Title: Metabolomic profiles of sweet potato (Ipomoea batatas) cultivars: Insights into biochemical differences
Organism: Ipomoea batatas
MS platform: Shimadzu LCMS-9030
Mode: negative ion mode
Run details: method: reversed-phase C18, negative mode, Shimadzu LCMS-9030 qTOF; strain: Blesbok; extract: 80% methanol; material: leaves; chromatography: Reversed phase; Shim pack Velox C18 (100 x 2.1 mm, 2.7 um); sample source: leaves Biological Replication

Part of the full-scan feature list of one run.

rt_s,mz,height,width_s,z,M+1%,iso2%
406,574.6965,8.5e2,4,-,-,-
406,694.2021,1.5e3,8,-,-,-
406,580.5478,1.4e3,14,-,-,-
406,580.9543,1.3e3,3,-,-,-
407,559.4461,1.3e3,2,-,-,-
407,581.5123,9.2e2,15,-,-,-
407,575.1367,8.8e2,2,-,-,-
407,575.4887,8.6e2,2,-,-,-
407,579.2130,2.3e3,8,-,-,-
407,580.0310,2.2e3,8,-,-,-
407,718.1937,1.7e3,20,-,-,-
407,576.1293,9.1e2,3,-,-,-
407,580.0622,1.9e3,14,-,-,-
407,574.6681,1.1e3,2,-,-,-
407,573.6762,1.1e3,1,-,-,-
407,581.1233,1.1e3,8,-,-,-
407,580.2279,8.6e2,6,2,74,-
407,579.3589,2.0e3,9,-,-,-
407,576.9952,1.6e3,2,-,-,-
407,576.8928,1.2e3,2,-,-,-
407,680.1987,1.2e3,8,-,-,-
407,574.3551,1.1e3,2,-,-,-
408,580.3985,2.1e3,13,-,-,-
408,580.0977,1.9e3,6,-,-,-
408,579.5769,1.9e3,7,-,-,-
408,580.3645,1.5e3,13,-,-,-
408,581.0315,1.2e3,9,-,-,-
408,576.2547,9.4e2,8,-,-,-
408,575.9758,9.3e2,1,-,-,-
408,134.8943,2.6e3,15,-,-,-
408,579.7398,1.2e3,10,-,-,-
408,719.1950,9.4e2,17,-,-,-
408,576.7704,9.2e2,3,-,-,-
408,576.6144,9.1e2,1,-,-,-
408,579.7059,1.6e3,9,-,-,-
408,574.8082,8.2e2,4,-,-,-
408,594.4247,1.3e3,4,-,-,-
409,579.4427,3.3e3,9,-,-,-
409,679.1964,3.2e3,15,-,-,-
409,576.9541,2.1e3,2,-,-,-
409,580.9732,2.1e3,8,1,36,23
409,574.8883,1.2e3,2,-,-,-
409,136.8915,1.1e3,11,-,-,-
409,576.8176,1.1e3,4,-,-,-
409,574.7135,1.0e3,2,-,-,-
409,681.1931,1.2e3,18,-,-,-
409,574.9376,9.9e2,1,-,-,-
409,661.2619,2.4e3,12,1,55,-
409,580.1359,1.8e3,3,-,-,-
409,574.9741,1.2e3,5,-,-,-
409,576.9124,1.1e3,3,-,-,-
409,582.2809,1.1e3,8,-,-,-
409,731.2038,2.2e3,19,-,-,-
409,565.2696,2.0e3,7,1,36,-
409,553.2986,1.9e3,4,-,-,-
409,576.9310,1.4e3,2,-,-,-
409,594.3859,1.1e3,5,-,-,-
410,579.8016,1.6e3,10,-,-,-
410,580.1996,1.2e3,11,-,-,-
410,645.3798,1.2e3,1,-,-,-
410,594.4041,1.6e3,2,-,-,-
410,574.5885,1.1e3,3,-,-,-
410,613.3007,8.7e2,5,-,-,-
410,697.2284,1.5e3,21,-,-,-
411,713.2451,3.0e3,21,-,-,-
411,781.2332,9.6e2,22,-,-,-
411,717.1884,2.4e3,20,-,-,-
411,579.8375,2.5e3,2,-,-,-
411,594.4134,9.8e2,1,-,-,-
411,552.3024,1.6e3,6,-,-,-
411,594.4417,9.9e2,4,-,-,-
411,574.6655,9.6e2,2,-,-,-
411,578.8521,2.4e3,2,-,-,-
411,581.4209,8.8e2,13,-,-,-
412,579.9121,2.7e3,6,-,-,-
412,771.3139,1.7e3,6,-,-,-
412,299.2596,1.5e3,7,-,-,-
412,544.2664,1.1e3,7,-,-,-
412,654.3809,1.2e3,6,-,-,-
412,478.2853,1.1e3,6,-,-,-
412,689.3538,1.8e3,5,-,-,-
412,576.3324,1.5e3,8,-,-,-
412,572.2975,8.6e2,4,-,-,-
413,531.3089,9.5e2,7,-,-,-
413,785.3295,3.3e3,5,-,-,-
413,653.3770,2.6e3,6,-,-,-
413,767.3703,9.3e2,5,-,-,-
413,554.2737,2.9e3,15,-,-,-
413,561.4539,9.1e2,1,-,-,-
413,576.2037,2.1e3,7,-,-,-
413,581.0036,1.7e3,10,-,-,-
414,574.8368,1.1e3,3,-,-,-
414,580.8429,8.0e2,5,-,-,-
414,579.8488,2.4e3,2,-,-,-
414,579.6220,1.3e3,2,-,-,-
414,580.9575,1.1e3,5,-,-,-
414,630.2294,8.7e2,5,-,-,-
414,574.1890,2.4e3,7,-,-,-
414,786.3316,1.4e3,5,-,-,-
414,772.3150,8.6e2,5,-,-,-
415,573.2907,1.3e3,8,-,-,-
415,811.3458,1.2e3,5,1,53,-
415,507.3093,8.2e2,7,-,-,-
415,503.2425,2.9e3,9,-,-,-
415,647.2616,3.4e3,19,-,-,-
415,575.1932,1.8e3,6,-,-,-
415,581.3903,8.8e2,5,-,-,-
415,578.8525,3.1e3,3,-,-,-
415,577.9374,1.8e3,4,-,-,-
416,577.8478,1.5e3,2,-,-,-
416,864.3921,1.4e3,13,-,-,-
416,605.2302,1.3e3,8,1,50,-
416,504.2461,9.0e2,8,-,-,-
416,577.5524,2.4e3,3,-,-,-
416,561.4535,1.3e3,1,-,-,-
416,597.2918,1.0e3,10,-,-,-
417,515.3238,2.0e3,6,-,-,-
417,555.2719,1.4e3,7,-,-,-
417,579.8868,1.4e3,5,-,-,-
417,561.4793,1.1e3,4,-,-,-
417,637.2653,8.6e2,7,-,-,-
417,577.6127,1.1e3,2,-,-,-
417,577.5146,2.2e3,2,-,-,-
417,648.2730,1.4e3,2,-,-,-
417,279.2332,8.4e2,9,-,-,-
417,561.4653,1.4e3,1,-,-,-
417,718.1898,1.0e3,1,-,-,-
417,613.3007,8.4e2,7,-,-,-
418,561.4471,1.2e3,3,-,-,-
418,279.1639,2.0e3,8,-,-,-
418,620.1954,9.1e2,8,-,-,-
418,579.8405,1.3e3,2,-,-,-
418,604.2361,9.0e2,6,-,-,-
419,515.2004,1.5e3,15,-,-,-
419,578.5528,1.9e3,3,-,-,-
419,578.0599,1.7e3,1,-,-,-
419,594.4397,1.4e3,2,-,-,-
419,662.2645,1.4e3,8,-,-,-
420,577.7401,1.3e3,2,-,-,-
420,594.4202,1.0e3,3,-,-,-
420,515.7025,8.8e2,8,-,-,-
420,578.0959,1.8e3,4,-,-,-
420,578.0108,1.4e3,2,-,-,-
420,542.2513,2.2e3,8,-,-,-
420,579.4108,1.4e3,2,-,-,-
420,577.5311,2.3e3,2,-,-,-
420,578.5951,1.5e3,3,-,-,-
421,863.3883,2.5e3,12,-,-,-
421,577.5040,1.5e3,1,-,-,-
421,577.6806,9.4e2,2,-,-,-
421,648.2652,8.2e2,3,-,-,-
421,538.3329,1.4e3,6,-,-,-
421,577.5634,1.0e3,3,-,-,-
422,593.4261,3.1e3,2,-,-,-
422,578.1310,1.6e3,1,-,-,-
422,577.5720,9.3e2,3,-,-,-
422,715.3699,8.6e2,9,-,-,-
422,661.2620,2.8e3,9,-,-,-
422,578.0651,1.5e3,2,-,-,-
422,572.2994,9.4e2,8,-,-,-
422,578.8502,8.9e2,1,-,-,-
422,499.2088,1.2e3,11,-,-,-
422,543.1472,1.0e3,13,-,-,-
422,593.3928,8.6e2,2,-,-,-
423,577.4153,3.2e3,4,-,-,-
423,511.2089,1.7e3,12,1,39,-
423,295.2281,1.6e3,4,-,-,-
423,679.3932,1.3e3,6,-,-,-
423,577.5871,1.2e3,2,-,-,-
423,578.1062,2.1e3,1,-,-,-
423,564.4846,1.1e3,1,-,-,-
423,500.2720,8.5e2,8,-,-,-
424,566.3382,2.4e3,8,-,-,-
424,445.2276,2.0e3,7,-,-,-
424,587.3441,8.1e2,11,-,-,-
424,433.2297,1.2e3,14,-,-,-
424,768.5248,8.7e2,6,-,-,-
424,556.3003,1.2e3,7,-,-,-
425,636.2623,3.0e3,8,1,48,18
425,762.5306,1.9e3,8,-,-,-
425,573.2915,1.0e3,6,-,-,-
425,554.3032,2.4e3,8,-,-,-
425,650.2782,1.7e3,8,1,47,-
425,519.2736,1.4e3,9,-,-,-
425,605.2303,8.4e2,5,-,-,-
425,354.2039,1.2e3,9,-,-,-
425,577.1580,1.4e3,1,-,-,-
426,531.3186,2.8e3,6,1,33,-
426,701.3559,2.5e3,9,-,-,-
426,632.3195,2.2e3,9,1,40,-
426,764.5286,2.3e3,8,-,-,-
426,766.5270,1.9e3,8,-,-,-
426,616.3027,1.2e3,7,-,-,-
427,907.4573,9.1e2,6,1,49,-
427,702.3596,1.0e3,10,-,-,-
427,993.4042,8.4e2,5,-,-,-
427,419.2209,2.0e3,8,-,-,-
427,527.3003,1.1e3,6,-,-,-
428,543.2549,8.4e2,5,-,-,-
428,564.4667,1.6e3,1,-,-,-
428,555.3072,9.6e2,8,-,-,-
428,564.4767,1.7e3,2,-,-,-
429,621.2375,2.1e3,4,-,-,-
429,275.1688,1.4e3,10,-,-,-
430,513.3234,8.9e2,4,-,-,-
430,375.1853,2.1e3,5,1,32,-
430,321.2111,8.7e2,9,-,-,-
430,443.3611,9.1e2,3,-,-,-
431,622.2416,9.1e2,5,-,-,-
431,595.4527,1.8e3,2,-,-,-
431,637.2444,1.4e3,7,-,-,-
431,579.4124,1.3e3,1,-,-,-
432,313.1674,1.6e3,15,-,-,-
432,580.8782,1.1e3,2,-,-,-
432,596.9894,9.4e2,1,-,-,-
432,719.2034,1.3e3,6,-,-,-
432,579.5729,9.7e2,3,-,-,-
432,580.0062,1.3e3,3,-,-,-
432,579.5502,1.0e3,1,-,-,-
432,596.1562,1.6e3,3,-,-,-
432,581.4156,1.5e3,4,-,-,-
432,579.8321,9.6e2,2,-,-,-
432,581.4638,9.5e2,1,-,-,-
432,580.8083,8.8e2,2,-,-,-
432,579.9582,8.7e2,2,-,-,-
433,869.3751,1.6e3,8,1,56,-
433,595.5474,1.2e3,3,-,-,-
433,580.3950,1.1e3,4,-,-,-
433,580.5197,1.1e3,2,-,-,-
433,735.2097,1.0e3,6,-,-,-
433,581.0058,9.9e2,2,-,-,-
433,580.5659,9.7e2,2,-,-,-
433,681.2111,8.5e2,5,-,-,-
433,580.7523,8.3e2,2,-,-,-
433,596.4652,2.7e3,2,-,-,-
433,595.5235,1.6e3,1,-,-,-
433,580.9754,1.2e3,1,-,-,-
433,733.2191,1.1e3,5,-,-,-
433,695.2156,2.1e3,4,-,-,-
433,596.2176,1.1e3,3,-,-,-
433,580.0640,9.8e2,4,-,-,-
434,579.9052,1.7e3,3,-,-,-
434,506.3257,1.6e3,7,-,-,-
434,595.5298,1.2e3,1,-,-,-
434,580.8703,1.2e3,1,-,-,-
434,595.9821,9.5e2,1,-,-,-
434,271.2280,1.7e3,5,-,-,-
434,579.9268,1.7e3,3,-,-,-
434,579.5480,1.6e3,2,-,-,-
434,580.8921,1.2e3,4,-,-,-
434,595.5824,1.2e3,2,-,-,-
434,597.4444,8.8e2,5,-,-,-
434,580.4329,3.2e3,2,1,34,-
434,583.2881,1.3e3,11,-,-,-
434,653.2504,1.0e3,5,-,-,-
434,596.1296,9.2e2,2,-,-,-
434,598.2987,2.6e3,7,-,-,-
434,596.4140,2.4e3,7,-,-,-
434,596.2437,1.3e3,2,2,59,-
434,579.6145,1.1e3,6,-,-,-
434,699.2440,1.0e3,6,-,-,-
434,749.2221,8.6e2,3,-,-,-
435,580.0304,1.0e3,3,-,-,-
435,665.2827,8.7e2,9,-,-,-
435,696.2188,8.7e2,5,-,-,-
435,580.4121,2.8e3,3,-,-,-
435,596.5395,1.5e3,1,-,-,-
435,595.9411,1.3e3,1,-,-,-
435,579.8153,1.2e3,3,-,-,-
435,580.9530,1.1e3,5,-,-,-
435,595.1709,2.4e3,1,-,-,-
435,595.8086,1.5e3,3,-,-,-
435,597.0372,1.8e3,2,-,-,-
435,596.8659,9.9e2,7,-,-,-
436,596.1155,1.5e3,2,-,-,-
436,715.2588,2.2e3,12,-,-,-
436,580.2452,1.5e3,4,-,-,-
436,799.2534,1.1e3,8,-,-,-
436,596.0758,9.2e2,7,-,-,-
436,649.2757,1.6e3,11,-,-,-
436,805.2056,1.0e3,2,1,71,-
436,579.5547,1.5e3,1,-,-,-
436,597.1017,8.9e2,5,-,-,-
437,731.2654,2.0e3,9,1,37,-
437,580.8408,1.1e3,7,-,-,-
437,595.6527,9.1e2,1,-,-,-
437,596.4319,2.0e3,4,-,-,-
437,580.0553,1.3e3,2,-,-,-
437,595.2127,1.5e3,3,-,-,-
437,596.9513,1.3e3,3,-,-,-
437,581.1442,1.3e3,5,-,-,-
437,553.3168,9.4e2,4,-,-,-
437,380.1501,8.3e2,4,-,-,-
437,952.4824,1.3e3,5,-,-,-
437,423.1472,1.0e3,7,-,-,-
437,725.3565,9.4e2,6,-,-,-
437,579.5429,8.8e2,1,-,-,-
438,595.1651,2.2e3,2,-,-,-
438,719.2590,1.3e3,5,-,-,-
438,579.9871,1.2e3,4,-,-,-
438,580.5165,9.1e2,2,-,-,-
438,579.6970,8.8e2,2,-,-,-
438,463.2476,1.1e3,8,-,-,-
438,783.2478,1.0e3,8,-,-,-
438,536.3893,9.9e2,6,-,-,-
438,636.3701,8.6e2,6,-,-,-
438,580.4307,2.8e3,3,-,-,-
438,398.1147,2.5e3,8,-,-,-
438,658.3717,1.7e3,7,-,-,-
438,316.9483,1.5e3,5,-,-,-
438,434.1837,1.3e3,5,-,-,-
438,567.2858,1.2e3,9,-,-,-
438,457.3728,1.1e3,7,-,-,-
438,629.1108,9.2e2,5,-,-,-
438,425.2705,2.1e3,5,-,-,-
438,951.4792,1.8e3,4,-,-,-
438,144.9231,1.7e3,9,-,-,-
438,579.6615,8.7e2,4,-,-,-
438,295.2281,8.6e2,6,-,-,-
438,576.3320,8.4e2,5,-,-,-
438,375.1486,1.8e3,6,-,-,-
438,696.3710,1.6e3,5,1,43,-
438,561.1241,1.2e3,6,-,-,-
438,422.1435,1.1e3,6,-,-,-
438,398.2304,1.0e3,8,-,-,-
438,452.9242,8.6e2,4,-,-,-
439,397.1193,2.4e3,8,-,-,-
439,130.9438,2.4e3,24,-,-,-
439,493.1365,2.3e3,6,1,38,-
439,923.5251,1.7e3,4,1,59,-
439,595.1720,1.1e3,2,-,-,-
439,533.2893,1.1e3,5,-,-,-
439,384.9359,1.0e3,6,-,-,-
439,654.3620,9.9e2,5,-,-,-
439,599.4122,9.5e2,8,-,-,-
439,464.1514,2.5e3,6,1,47,-
439,659.3656,1.8e3,6,-,-,-
439,580.0707,1.1e3,2,-,-,-
439,580.0064,9.2e2,1,-,-,-
439,442.2574,9.0e2,8,-,-,-
439,637.2432,8.3e2,3,-,-,-
439,648.2766,3.2e3,11,-,-,-
439,595.4535,3.1e3,5,-,-,-
439,580.4455,2.2e3,4,-,-,-
439,535.3868,2.2e3,6,-,-,-
439,579.5145,1.0e3,5,-,-,-
439,423.2289,9.9e2,5,-,-,-
439,682.3922,8.4e2,3,-,-,-
439,579.1942,3.3e3,2,-,-,-
439,596.4447,2.0e3,2,-,-,-
439,393.1382,9.5e2,4,-,-,-
439,683.4672,9.3e2,11,-,-,-
439,581.1057,8.2e2,2,-,-,-
439,581.4179,1.2e3,1,-,-,-
439,581.0082,8.9e2,3,-,-,-
439,407.1752,8.3e2,5,-,-,-
440,248.9605,1.8e3,5,-,-,-
440,660.3680,8.6e2,6,-,-,-
440,540.3323,8.5e2,8,-,-,-
440,192.9287,8.4e2,6,-,-,-
440,339.2002,8.1e2,7,-,-,-
440,580.0875,8.1e2,2,-,-,-
440,579.4486,3.3e3,3,-,-,-
440,445.1307,1.4e3,5,-,-,-
440,580.1704,1.4e3,4,-,-,-
440,117.9282,1.2e3,6,-,-,-
440,495.1324,1.2e3,6,-,-,-
440,399.1171,9.3e2,4,-,-,-
440,946.4885,9.0e2,4,-,-,-
440,659.4676,8.1e2,6,-,-,-
440,475.2629,1.5e3,5,-,-,-
440,132.9231,1.4e3,9,-,-,-
440,440.2507,1.1e3,5,-,-,-
440,580.4600,9.9e2,2,-,-,-
441,112.9851,1.6e3,7,-,-,-
441,873.4491,1.1e3,6,1,68,-
441,580.2321,1.1e3,1,-,-,-
441,836.5188,8.1e2,5,-,-,-
441,506.3261,1.8e3,5,-,-,-
441,869.5228,9.5e2,6,-,-,-
441,406.1459,1.9e3,10,1,36,-
441,579.5429,1.5e3,1,-,-,-
441,905.4745,1.1e3,6,-,-,-
441,580.4119,2.0e3,2,-,-,-
441,323.1896,1.1e3,5,-,-,-
442,445.3414,1.2e3,1,-,-,-
442,435.2426,1.3e3,7,-,-,-
442,445.4491,8.9e2,2,-,-,-
442,906.4763,8.4e2,4,-,-,-
442,445.3620,2.2e3,2,-,-,-
442,492.0920,8.9e2,10,-,-,-
442,501.2243,1.6e3,4,-,-,-
442,612.2537,9.6e2,3,-,-,-
443,581.2113,3.0e3,4,1,31,-
443,595.4167,1.7e3,5,-,-,-
443,938.4559,8.2e2,5,-,-,-
443,485.2787,1.4e3,7,-,-,-
443,515.2307,1.0e3,6,-,-,-
443,481.3622,1.2e3,19,-,-,-
443,477.4235,1.1e3,2,-,-,-
